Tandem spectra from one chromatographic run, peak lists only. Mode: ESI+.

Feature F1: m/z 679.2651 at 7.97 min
337.112/38, 338.118/6, 365.144/77, 366.150/18, 677.496/100

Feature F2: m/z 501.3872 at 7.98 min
186.089/1, 499.394/2, 501.386/100

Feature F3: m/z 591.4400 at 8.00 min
411.372/89, 412.375/29, 413.376/4, 429.380/5, 589.441/100, 591.437/9

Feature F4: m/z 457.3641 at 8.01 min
121.105/3, 149.060/4, 175.152/6, 187.147/2, 189.166/2, 191.186/2, 193.162/3, 215.146/2, 233.162/2, 253.201/2, 403.348/2, 421.357/21, 422.362/8, 437.348/7, 438.354/2, 439.366/11, 440.375/3, 455.361/53, 457.360/100

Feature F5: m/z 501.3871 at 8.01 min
415.187/3, 433.207/3, 499.371/5, 501.388/100

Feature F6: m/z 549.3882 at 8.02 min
337.110/24, 338.115/4, 546.417/41, 547.377/9, 547.423/17, 549.386/100

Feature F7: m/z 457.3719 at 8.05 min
109.104/8, 147.116/7, 161.138/11, 171.120/7, 175.152/9, 187.152/7, 191.186/8, 403.348/9, 421.358/64, 422.357/24, 437.353/17, 438.350/8, 439.368/18, 455.361/100

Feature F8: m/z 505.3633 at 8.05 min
502.391/83, 503.283/4, 503.393/42, 505.361/100

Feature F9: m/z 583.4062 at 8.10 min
177.114/3, 267.161/3, 317.179/3, 337.107/3, 580.387/4, 581.302/3, 581.362/2, 583.405/100

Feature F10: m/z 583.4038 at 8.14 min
89.060/2, 133.089/3, 267.161/2, 580.359/2, 580.391/3, 581.360/4, 583.405/100

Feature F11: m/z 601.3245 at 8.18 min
179.072/7, 215.051/2, 259.040/10, 260.043/2, 315.103/32, 316.107/6, 365.143/3, 371.126/2, 415.117/1, 443.186/2, 471.186/10, 472.186/3, 499.257/9, 500.262/2, 501.274/4, 527.248/14, 528.250/4, 545.261/15, 546.261/5, 599.404/2, 599.456/2, 601.323/100

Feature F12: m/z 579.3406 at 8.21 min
152.998/7, 162.984/7, 180.993/41, 199.005/9, 216.994/9, 219.011/6, 235.005/36, 237.056/8, 244.990/18, 263.001/100, 264.004/7, 281.013/6, 319.065/13, 337.073/3, 375.130/4, 393.139/6, 449.201/9

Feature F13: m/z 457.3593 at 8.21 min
149.062/3, 153.022/3, 171.032/5, 189.169/3, 199.029/14, 217.038/3, 421.360/3, 454.354/3, 455.362/4, 457.359/100

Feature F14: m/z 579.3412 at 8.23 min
152.997/8, 162.982/7, 180.994/49, 191.015/4, 199.004/9, 207.012/3, 216.994/10, 219.010/8, 235.006/39, 237.058/8, 244.990/21, 263.000/100, 264.003/11, 281.012/4, 291.068/5, 293.122/4, 319.065/16, 337.078/4, 375.130/5, 393.140/4, 449.204/8

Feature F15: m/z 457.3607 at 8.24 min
105.034/5, 127.040/5, 153.023/8, 171.032/5, 199.029/11, 455.347/6, 457.360/100

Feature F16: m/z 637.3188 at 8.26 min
147.120/7, 239.052/3, 337.031/23, 393.094/38, 394.098/7, 469.126/6, 525.190/29, 526.194/10, 581.254/100, 582.258/33, 583.261/5, 637.318/40

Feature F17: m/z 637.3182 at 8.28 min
147.120/8, 239.052/4, 337.031/29, 338.033/5, 393.095/36, 394.096/7, 469.128/6, 525.191/33, 526.194/9, 581.255/100, 582.258/32, 583.264/6, 637.319/35

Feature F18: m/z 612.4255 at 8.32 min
117.094/2, 180.992/3, 259.040/3, 269.145/5, 315.099/4, 317.177/4, 337.109/3, 561.239/2, 612.424/100

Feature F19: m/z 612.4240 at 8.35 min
117.093/2, 167.069/2, 179.074/3, 180.988/2, 259.044/3, 269.143/3, 315.105/3, 317.181/3, 337.112/2, 448.311/2, 487.170/2, 609.352/2, 609.427/2, 609.929/2, 612.425/100

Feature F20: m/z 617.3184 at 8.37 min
179.072/8, 259.040/12, 269.144/11, 287.951/8, 315.103/31, 317.177/7, 331.961/10, 333.114/6, 389.175/12, 393.978/20, 413.981/9, 415.978/18, 455.997/17, 476.004/21, 478.000/27, 487.179/8, 540.015/85, 558.024/30, 561.257/9, 613.927/11, 614.428/9, 617.316/100

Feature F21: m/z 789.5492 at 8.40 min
337.112/10, 365.144/3, 475.326/4, 551.342/3, 789.546/100

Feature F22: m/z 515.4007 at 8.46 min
477.339/5, 513.367/11, 515.403/100

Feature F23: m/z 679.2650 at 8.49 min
309.287/4, 337.110/46, 338.115/10, 365.143/100, 366.145/19, 367.149/3

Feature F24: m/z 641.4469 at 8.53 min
325.203/6, 337.113/8, 338.116/2, 639.435/3, 641.445/100

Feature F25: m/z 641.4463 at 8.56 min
283.264/1, 325.207/9, 337.106/5, 389.260/1, 639.385/2, 639.895/2, 641.445/100

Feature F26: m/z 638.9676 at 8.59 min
117.089/45, 309.282/65, 325.206/100, 337.111/93, 447.307/58, 635.436/51, 637.445/47

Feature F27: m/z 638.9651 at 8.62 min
283.265/26, 325.205/100, 326.197/19, 337.109/71, 637.400/39

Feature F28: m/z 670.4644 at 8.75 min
337.108/2, 505.334/2, 667.411/5, 667.530/4, 668.410/3, 668.532/2, 670.466/100

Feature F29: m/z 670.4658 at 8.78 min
117.090/1, 175.137/1, 337.113/1, 365.140/1, 447.302/1, 505.347/1, 621.428/1, 667.415/4, 667.518/1, 668.420/1, 670.466/100

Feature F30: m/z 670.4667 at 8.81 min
117.092/1, 175.137/1, 233.181/1, 313.205/1, 325.203/1, 365.143/1, 407.212/3, 447.297/2, 563.386/1, 617.324/1, 667.415/3, 668.429/1, 668.525/1, 670.465/100

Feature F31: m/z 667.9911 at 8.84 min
175.135/65, 325.202/65, 447.302/87, 664.478/77, 665.400/60, 665.495/100, 666.463/65

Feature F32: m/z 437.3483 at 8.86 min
159.119/1, 173.140/1, 419.335/3, 437.348/100

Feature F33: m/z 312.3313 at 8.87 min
88.074/7, 95.047/5, 105.033/27, 149.062/100, 312.331/68

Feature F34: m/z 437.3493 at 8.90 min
95.085/5, 109.105/4, 121.103/4, 123.119/5, 135.082/6, 135.119/6, 137.135/4, 149.098/10, 163.116/5, 163.151/7, 175.148/4, 177.165/8, 189.165/5, 191.182/7, 215.181/5, 233.193/9, 235.174/8, 273.224/4, 287.240/13, 419.334/3, 423.370/6, 437.347/100

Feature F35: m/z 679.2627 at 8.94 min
337.110/52, 338.113/11, 365.142/100, 366.143/18, 677.414/3

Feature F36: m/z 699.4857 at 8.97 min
117.093/1, 175.136/2, 337.110/1, 447.300/1, 459.331/1, 505.334/1, 563.390/1, 697.460/1, 699.485/100

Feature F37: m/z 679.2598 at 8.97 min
108.087/6, 115.077/3, 117.092/5, 175.136/4, 337.109/50, 338.116/10, 365.142/100, 366.145/23, 367.147/4

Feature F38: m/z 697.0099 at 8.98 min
337.116/58, 447.304/52, 505.341/34, 621.423/55, 679.466/37, 694.458/34, 695.475/100

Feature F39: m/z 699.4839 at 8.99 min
117.090/1, 175.134/1, 186.122/1, 233.172/1, 337.109/1, 447.295/1, 563.389/1, 621.418/1, 699.485/100

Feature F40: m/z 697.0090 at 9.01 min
117.092/54, 175.136/52, 186.128/62, 337.107/100, 389.255/61, 447.298/73, 505.350/40, 563.381/56, 621.422/51, 693.477/73, 695.453/35

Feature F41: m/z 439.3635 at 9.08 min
135.120/3, 137.134/5, 149.095/8, 163.115/5, 185.136/3, 187.151/3, 189.163/4, 191.144/4, 219.143/3, 231.177/3, 233.156/6, 233.189/4, 261.224/3, 287.242/5, 301.215/5, 437.350/5, 439.363/100

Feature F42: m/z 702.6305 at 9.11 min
108.087/4, 117.093/6, 131.085/5, 157.126/4, 337.105/4, 349.190/4, 355.299/8, 365.142/23, 367.304/6, 384.330/91, 385.334/20, 386.336/5, 401.358/42, 402.359/12, 665.603/26, 666.604/11, 698.981/22, 699.484/100, 699.987/79, 700.484/41, 700.932/4, 700.993/9

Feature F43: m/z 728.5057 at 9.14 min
117.093/2, 157.105/2, 337.107/2, 724.987/3, 725.504/12, 725.839/15, 726.178/7, 726.502/4, 726.848/2, 728.508/100

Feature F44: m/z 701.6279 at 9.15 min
105.071/5, 117.092/9, 157.125/4, 175.136/7, 337.115/5, 355.306/8, 365.138/15, 384.332/100, 385.335/30, 386.337/5, 401.359/47, 402.364/6, 417.351/8, 665.609/35, 666.616/16, 681.606/9, 698.474/50, 698.975/50, 699.485/78, 699.985/51

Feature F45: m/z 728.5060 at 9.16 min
117.092/1, 157.104/1, 175.132/1, 337.107/1, 389.255/2, 447.300/1, 505.349/1, 621.434/1, 724.973/1, 725.508/7, 725.838/5, 726.168/4, 726.503/3, 726.849/1, 728.507/100

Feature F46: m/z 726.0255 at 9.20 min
117.092/35, 175.135/64, 186.127/36, 365.145/33, 389.261/48, 447.293/37, 503.319/30, 505.333/45, 563.385/32, 621.426/49, 679.459/23, 723.401/100, 723.609/38, 724.406/68, 724.470/51

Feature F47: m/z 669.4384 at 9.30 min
365.140/5, 646.442/6, 646.938/7, 667.408/13, 669.439/100

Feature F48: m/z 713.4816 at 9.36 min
115.075/8, 117.089/5, 137.105/6, 175.135/9, 313.207/6, 337.110/12, 365.144/5, 447.298/9, 503.323/5, 679.467/7, 690.484/8, 711.431/14, 713.482/100

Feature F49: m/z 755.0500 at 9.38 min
117.092/73, 157.106/45, 175.132/48, 186.127/44, 215.150/65, 233.177/45, 273.189/38, 331.215/39, 337.107/90, 389.256/75, 447.302/84, 505.345/90, 563.384/100, 621.421/62, 679.470/47, 737.502/88

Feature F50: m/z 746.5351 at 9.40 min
115.076/39, 117.092/62, 157.104/29, 157.126/25, 175.136/67, 186.126/28, 233.178/30, 313.201/30, 331.214/39, 371.248/22, 389.255/88, 447.297/100, 448.302/26, 505.339/75, 506.346/32, 563.380/63, 564.386/23, 621.425/56, 622.425/21, 679.470/45, 680.471/18, 737.509/32

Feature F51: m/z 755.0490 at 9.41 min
157.105/53, 157.126/54, 175.136/41, 185.119/35, 186.127/47, 255.162/36, 337.111/65, 389.257/42, 447.297/79, 505.340/100, 563.386/69, 621.421/56, 679.463/38, 735.486/46, 737.500/38

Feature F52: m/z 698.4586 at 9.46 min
282.285/5, 337.108/5, 384.326/8, 675.445/5, 698.462/100

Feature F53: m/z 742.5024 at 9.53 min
115.077/7, 157.122/5, 337.116/8, 505.334/7, 563.387/5, 621.416/5, 737.508/5, 742.501/100

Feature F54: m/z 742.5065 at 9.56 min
115.076/6, 337.105/8, 389.262/8, 742.505/100

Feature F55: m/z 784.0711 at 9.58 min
117.091/33, 157.124/31, 175.133/79, 186.125/36, 233.177/47, 244.170/41, 337.107/46, 389.260/72, 447.302/82, 505.340/100, 563.382/65, 564.384/33, 621.426/59, 679.469/40, 737.518/43

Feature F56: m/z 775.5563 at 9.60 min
115.076/40, 117.092/73, 157.105/34, 175.136/58, 186.126/42, 233.176/38, 313.203/31, 331.212/39, 387.243/23, 389.254/80, 447.297/100, 448.296/22, 503.326/24, 505.339/100, 506.348/29, 561.366/24, 563.383/73, 564.389/25, 621.424/59, 679.467/58, 680.471/29, 737.509/55

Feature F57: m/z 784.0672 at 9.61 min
99.080/27, 115.077/40, 117.092/100, 157.110/48, 175.135/51, 185.115/29, 215.145/43, 233.172/30, 313.201/29, 337.107/39, 389.258/39, 390.260/35, 447.301/61, 505.335/58, 563.383/74, 564.387/34, 621.420/32, 679.458/36, 737.505/55, 738.511/29

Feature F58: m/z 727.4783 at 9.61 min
87.044/5, 108.087/6, 471.176/5, 704.477/10, 725.508/22, 725.838/25, 727.478/100

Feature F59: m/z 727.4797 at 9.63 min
137.104/6, 337.105/7, 704.477/9, 725.504/28, 725.829/17, 727.478/100

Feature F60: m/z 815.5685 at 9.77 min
99.080/1, 117.094/1, 157.104/1, 186.125/1, 233.178/1, 331.212/1, 337.104/2, 389.251/1, 447.293/1, 505.345/1, 563.380/1, 564.387/1, 621.428/2, 679.474/1, 737.504/2, 795.553/1, 796.554/1, 815.568/100

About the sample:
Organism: Homo sapiens
Instrument: maXis
Preparation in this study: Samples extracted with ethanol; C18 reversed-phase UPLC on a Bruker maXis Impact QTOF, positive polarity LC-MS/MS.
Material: skin swab
Method: C18 RP-UPLC maXis Impact positive mode
Clinical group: healthy late preterm infant
Tags: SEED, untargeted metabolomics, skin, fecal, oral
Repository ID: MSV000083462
